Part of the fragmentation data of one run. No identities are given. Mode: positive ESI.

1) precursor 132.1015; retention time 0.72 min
m/z        abundance
117.1124   1.00

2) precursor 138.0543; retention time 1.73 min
m/z        abundance
138.0558   0.29
136.9038   1.00

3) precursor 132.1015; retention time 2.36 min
m/z        abundance
100.9378   1.00

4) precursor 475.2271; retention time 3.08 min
m/z        abundance
334.1786   0.11
333.1841   0.08
332.1880   0.43
331.1857   1.00
316.1602   0.10
314.1655   0.17
313.1656   0.36
289.1759   0.30
235.1908   0.08
185.1292   0.11

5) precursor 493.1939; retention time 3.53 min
m/z        abundance
458.2260   0.12
457.2106   0.13
385.1895   0.37
377.0215   0.12
315.2205   0.14
315.1807   0.11
314.1802   0.46
313.1778   1.00
225.1280   0.11
104.1051   0.38

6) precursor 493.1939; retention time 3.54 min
m/z        abundance
386.2001   0.15
385.2189   0.26
385.1961   0.36
319.0693   0.28
314.1791   0.83
313.1818   1.00
206.0304   0.15
200.1471   0.19
138.9838   0.27
114.0603   0.19

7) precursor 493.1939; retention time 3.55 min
m/z        abundance
386.1946   0.09
385.1940   0.12
351.1494   0.09
343.0876   0.13
315.1703   0.09
314.1744   0.24
313.1740   1.00
307.0850   0.09
295.1616   0.13
174.1203   0.11

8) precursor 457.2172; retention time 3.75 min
m/z        abundance
386.1899   0.50
385.3585   0.12
316.1644   0.26
314.1713   1.00
313.1721   0.69
296.1408   0.30
216.0487   0.14
201.0431   0.20
176.0393   0.33
164.1000   0.15

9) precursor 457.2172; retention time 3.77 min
m/z        abundance
385.1950   0.04
314.1615   0.21
313.1720   1.00
295.1720   0.23
295.1432   0.26
287.1917   0.19
246.1249   0.05
143.0398   0.04
110.0728   0.12

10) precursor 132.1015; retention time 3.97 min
m/z        abundance
102.9486   1.00

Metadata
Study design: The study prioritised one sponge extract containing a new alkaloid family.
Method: UPLC-QTOF MS/MS, Agilent 6545
Run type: standard
Dataset: Marine Specimens Lab
Accession: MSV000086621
